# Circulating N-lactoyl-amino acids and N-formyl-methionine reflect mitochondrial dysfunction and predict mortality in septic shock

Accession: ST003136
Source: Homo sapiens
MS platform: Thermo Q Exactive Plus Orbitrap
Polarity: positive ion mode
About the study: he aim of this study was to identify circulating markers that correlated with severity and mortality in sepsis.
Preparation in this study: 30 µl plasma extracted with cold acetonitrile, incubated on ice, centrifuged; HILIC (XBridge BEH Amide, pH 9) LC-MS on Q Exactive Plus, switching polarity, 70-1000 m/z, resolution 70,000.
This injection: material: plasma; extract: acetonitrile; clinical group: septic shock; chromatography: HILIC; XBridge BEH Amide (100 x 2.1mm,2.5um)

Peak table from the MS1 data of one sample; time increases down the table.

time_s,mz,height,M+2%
245,351.031,6.6e5,-
245,176.037,6.2e5,-
245,132.081,6.2e5,-
245,467.152,5.5e5,-
245,130.065,5.0e5,-
245,385.219,4.3e5,-
245,610.249,2.8e5,-
245,285.144,2.5e5,-
245,206.095,2.5e5,-
245,781.268,2.2e5,-
245,176.068,2.2e5,-
245,117.057,1.9e5,-
245,93.069,1.6e5,-
245,329.116,1.3e5,-
245,219.077,1.3e5,-
245,172.060,1.2e5,-
245,189.067,1.2e5,-
245,176.128,1.1e5,-
245,506.204,1.1e5,-
245,317.161,9.1e4,-
245,432.204,8.6e4,-
245,786.598,8.3e4,-
246,144.081,1.1e6,-
246,293.056,8.2e5,-
246,394.995,2.9e5,-
246,396.204,2.8e5,-
246,516.110,2.7e5,-
246,140.016,2.3e5,-
246,508.138,1.8e5,-
246,760.584,1.8e5,-
246,363.237,1.7e5,-
246,304.211,1.7e5,-
246,537.164,1.6e5,-
246,119.073,1.6e5,-
246,115.039,1.5e5,-
246,305.163,1.4e5,-
246,421.291,1.4e5,-
246,560.306,1.1e5,-
246,225.098,1.1e5,-
246,535.219,1.0e5,-
246,380.264,9.4e4,-
246,268.104,9.1e4,-
246,156.102,8.9e4,-
246,552.128,8.1e4,-
247,167.084,1.2e6,-
247,190.086,1.0e6,-
247,265.118,6.3e5,-
247,121.078,6.2e5,-
247,207.113,5.0e5,-
247,77.038,4.2e5,-
247,528.316,4.2e5,-
247,198.062,3.4e5,-
247,259.049,3.2e5,-
247,478.164,2.7e5,-
247,121.065,2.5e5,-
247,148.076,2.4e5,-
247,102.046,2.2e5,-
247,79.054,1.9e5,-
247,758.568,1.7e5,-
247,250.111,1.7e5,-
247,105.070,1.7e5,-
247,367.063,1.6e5,-
247,240.123,1.1e5,-
247,104.062,1.1e5,-
247,426.284,1.1e5,-
247,427.207,1.0e5,-
247,782.568,9.7e4,-
247,334.204,9.4e4,-
248,136.076,1.2e6,-
248,115.075,1.1e6,-
248,210.050,9.4e5,-
248,86.096,8.3e5,-
248,345.213,4.6e5,-
248,253.056,4.2e5,-
248,344.134,4.1e5,-
248,444.186,3.3e5,-
248,794.468,3.3e5,-
248,275.124,3.0e5,-
248,247.048,2.9e5,-
248,851.004,2.9e5,-
248,85.028,2.9e5,-
248,455.177,2.7e5,-
248,163.086,2.7e5,-
248,477.213,2.5e5,-
248,578.337,2.5e5,-
248,234.167,2.3e5,-
248,174.055,1.9e5,-
248,358.113,1.8e5,-
248,74.024,1.5e5,-
248,92.057,1.4e5,-
248,97.065,1.3e5,-
248,464.285,1.3e5,-
248,342.212,1.2e5,-
248,314.149,1.1e5,-
248,339.133,1.0e5,-
248,482.192,9.5e4,-
248,297.105,9.2e4,-
248,417.165,8.5e4,-
248,285.123,7.9e4,-
249,319.069,1.2e6,-
249,446.192,9.0e5,-
249,130.050,7.5e5,-
249,371.123,7.4e5,-
249,339.166,6.8e5,-
249,472.211,4.6e5,-
249,646.416,4.3e5,-
249,489.197,2.6e5,-
249,651.371,2.3e5,-
249,296.149,2.2e5,-
249,654.229,2.1e5,-
249,236.171,1.4e5,-
249,495.243,1.3e5,-
249,207.053,1.3e5,-
249,269.059,1.2e5,-
249,147.076,9.8e4,-
249,553.194,9.3e4,-
249,629.389,8.0e4,-
251,490.285,1.1e6,-
251,206.045,7.9e5,-
251,228.026,6.5e5,-
251,541.264,5.9e5,-
251,188.034,5.5e5,-
251,534.312,4.5e5,-
251,472.326,2.1e5,-
251,334.160,2.0e5,-
251,563.246,1.9e5,-
251,264.098,1.6e5,-
251,226.082,1.5e5,-
251,508.311,1.5e5,-
251,244.001,1.3e5,-
251,220.064,1.2e5,-
251,566.179,1.1e5,-
251,160.039,1.0e5,-
251,644.399,8.5e4,-
252,256.118,1.3e6,-
252,276.108,5.7e5,-
252,159.076,5.5e5,-
252,203.053,5.3e5,-
252,141.066,3.5e5,-
252,536.133,2.5e5,-
252,632.363,2.4e5,-
252,273.094,1.6e5,-
252,317.063,1.4e5,-
252,135.003,1.4e5,-
252,522.119,1.2e5,-
252,539.248,1.2e5,-
252,149.019,9.1e4,-
253,247.112,6.3e5,-
253,168.065,6.2e5,-
253,326.146,4.5e5,-
253,173.092,4.3e5,-
253,74.071,4.0e5,-
253,319.100,4.0e5,-
253,304.161,3.8e5,-
253,268.090,3.1e5,-
253,247.079,1.9e5,-
253,205.061,1.7e5,-
253,451.136,1.7e5,-
253,337.140,1.7e5,-
253,329.084,1.7e5,-
253,162.022,1.6e5,-
253,198.112,1.4e5,-
253,219.097,1.1e5,-
253,264.163,1.1e5,-
253,257.100,1.0e5,-
253,284.064,1.0e5,-
253,203.139,8.2e4,-
254,263.102,5.5e5,-
254,223.020,3.1e5,-
254,418.143,2.2e5,-
254,407.189,1.7e5,-
254,217.118,1.5e5,-
254,686.338,1.4e5,-
254,857.801,1.3e5,-
254,361.139,1.2e5,-
254,385.207,1.0e5,-
254,183.074,9.7e4,-
254,245.092,9.3e4,-
254,311.116,8.9e4,-
254,219.123,8.7e4,-
254,379.211,8.5e4,-
254,359.124,8.1e4,-
254,217.068,8.0e4,-
254,310.176,7.9e4,-
255,799.843,1.1e6,-
255,146.118,6.8e5,-
255,309.142,6.2e5,-
255,572.270,5.7e5,-
255,341.180,4.5e5,-
255,363.162,4.3e5,-
255,577.225,3.8e5,-
255,257.074,3.7e5,-
255,188.092,2.7e5,-
255,815.817,2.7e5,-
255,137.071,2.3e5,-
255,386.112,1.8e5,-
255,985.946,1.8e5,-
255,273.048,1.5e5,-
255,761.302,1.5e5,-
255,170.081,1.5e5,-
255,620.400,1.4e5,-
255,86.426,1.3e5,-
255,438.269,1.3e5,-
255,161.092,1.2e5,-
255,173.128,1.1e5,-
255,87.093,8.1e4,-
256,364.130,1.1e6,-
256,150.077,1.0e6,-
256,216.069,8.8e5,-
256,190.107,8.5e5,-
256,402.285,5.4e5,-
256,139.039,3.8e5,-
256,97.028,3.1e5,-
256,261.094,3.0e5,-
256,154.084,3.0e5,-
256,144.102,2.0e5,-
256,981.951,1.6e5,-
256,403.189,1.6e5,-
256,353.219,1.5e5,-
256,229.191,1.5e5,-
256,335.110,1.4e5,-
256,992.923,1.0e5,-
256,255.123,9.7e4,-
258,88.319,7.6e5,-
258,355.263,2.9e5,-
258,86.427,2.7e5,-
258,132.066,2.3e5,-
258,422.183,2.2e5,-
258,835.914,2.1e5,-
258,328.119,1.8e5,-
258,427.207,1.4e5,-
258,403.150,1.0e5,-
258,88.431,1.0e5,-
258,423.139,1.0e5,-
258,132.110,8.8e4,-
258,355.207,8.6e4,-
258,499.132,8.3e4,-
259,306.137,5.5e5,-
259,230.139,4.0e5,-
259,90.055,2.6e5,-
259,190.155,1.6e5,-
259,436.254,1.5e5,-
259,477.150,1.4e5,-
259,237.148,1.2e5,-
259,255.159,1.1e5,-
259,520.138,1.1e5,-
260,432.143,1.3e6,-
260,245.077,5.8e5,-
260,412.046,5.2e5,-
260,505.185,4.9e5,-
260,200.092,3.7e5,-
260,618.384,3.6e5,-
260,235.118,3.1e5,-
260,291.084,3.0e5,-
260,311.181,2.9e5,-
260,207.123,2.5e5,-
260,295.151,2.1e5,-
260,313.187,1.9e5,-
260,209.056,1.9e5,-
260,488.169,1.5e5,-
260,490.128,1.3e5,-
260,203.103,1.3e5,-
260,273.170,1.3e5,-
260,155.045,1.2e5,-
260,156.048,1.1e5,-
260,891.941,9.8e4,-
261,396.072,1.2e6,-
261,88.076,8.1e5,-
261,267.059,6.2e5,-
261,374.090,5.4e5,-
261,400.269,4.6e5,-
261,546.254,4.4e5,-
261,411.119,4.2e5,-
261,606.348,2.8e5,-
261,532.193,2.6e5,-
261,302.116,2.5e5,-
261,551.209,2.0e5,-
261,554.175,1.7e5,-
261,225.084,1.6e5,-
261,313.162,1.6e5,-
261,491.112,1.6e5,-
261,322.176,1.5e5,-
261,522.187,1.4e5,-
261,278.171,1.3e5,-
261,97.076,1.1e5,-
261,108.044,1.1e5,-
261,200.054,1.0e5,-
261,289.091,8.5e4,-
261,70.065,8.3e4,-
262,181.073,5.8e5,-
262,138.091,3.5e5,-
262,336.105,3.4e5,-
262,258.074,3.2e5,-
262,202.108,2.9e5,-
262,137.084,2.3e5,-
262,266.046,2.0e5,-
262,347.095,1.6e5,-
262,151.075,1.1e5,-
262,247.106,8.8e4,-
262,352.079,8.4e4,-
264,226.128,1.0e6,-
264,227.083,9.9e5,-
264,163.096,8.7e5,-
264,189.073,7.5e5,-
264,191.091,4.9e5,-
264,265.118,4.6e5,-
264,228.091,2.5e5,-
264,103.039,2.4e5,-
264,530.178,2.1e5,-
264,184.097,2.0e5,-
264,371.137,1.9e5,-
264,124.076,1.6e5,-
264,87.044,1.6e5,-
264,247.058,1.4e5,-
264,267.155,1.0e5,-
265,305.087,1.4e6,-
265,327.068,1.4e6,-
265,326.114,1.1e6,-
265,380.095,1.0e6,-
265,268.090,6.1e5,-
265,129.055,5.9e5,-
265,375.140,5.3e5,-
265,358.113,3.1e5,-
265,142.086,3.0e5,-
265,489.207,2.9e5,-
265,293.136,2.5e5,-
265,240.084,2.4e5,-
265,340.196,1.6e5,-
265,279.134,1.6e5,-
265,284.064,1.5e5,-
265,348.097,1.5e5,-
265,218.102,1.3e5,-
265,552.161,1.2e5,-
265,445.218,1.1e5,-
265,269.150,1.0e5,-
265,509.168,9.2e4,-
265,604.332,8.8e4,-
265,857.802,8.5e4,-
265,343.043,8.2e4,-
266,159.113,1.2e6,-
266,198.076,1.0e6,-
266,152.071,4.8e5,-
266,288.054,4.2e5,-
266,211.094,1.9e5,-
266,310.035,1.8e5,-
266,612.338,1.5e5,-
266,197.080,1.4e5,-
266,147.059,1.4e5,-
266,237.087,1.3e5,-
266,348.238,1.2e5,-
266,216.098,1.2e5,-
266,419.148,1.0e5,-
266,181.053,9.8e4,-
266,266.106,8.5e4,-
267,130.086,9.0e5,-
267,217.068,8.1e5,-
267,188.128,7.8e5,-
267,158.081,6.7e5,-
267,362.151,4.6e5,-
267,317.149,4.4e5,-
267,275.124,2.2e5,-
267,291.120,2.1e5,-
267,180.063,2.0e5,-
267,174.076,1.8e5,-
267,80.948,1.6e5,-
267,237.019,1.6e5,-
267,98.060,1.5e5,-
267,127.050,1.4e5,-
267,134.118,1.3e5,-
267,171.113,9.8e4,-
267,297.106,9.4e4,-
268,221.092,8.6e5,-
268,194.079,4.8e5,-
268,307.122,4.3e5,-
268,146.081,3.9e5,-
268,156.065,3.9e5,-
268,203.081,3.2e5,-
268,196.058,2.3e5,-
268,137.071,2.3e5,-
268,354.122,1.9e5,-
268,175.087,1.8e5,-
268,104.992,1.8e5,-
268,215.103,1.7e5,-
268,353.192,1.3e5,-
268,325.053,1.2e5,-
268,208.094,1.2e5,-
268,148.097,1.1e5,-
270,162.076,7.4e5,-
270,186.076,6.7e5,-
270,175.058,5.0e5,-
270,138.055,4.5e5,-
270,84.081,3.9e5,-
270,206.040,3.1e5,-
270,127.039,2.7e5,-
270,120.066,2.4e5,-
270,592.368,2.1e5,-
270,242.113,1.9e5,-
270,75.055,1.6e5,-
270,560.131,1.3e5,-
270,321.078,1.2e5,-
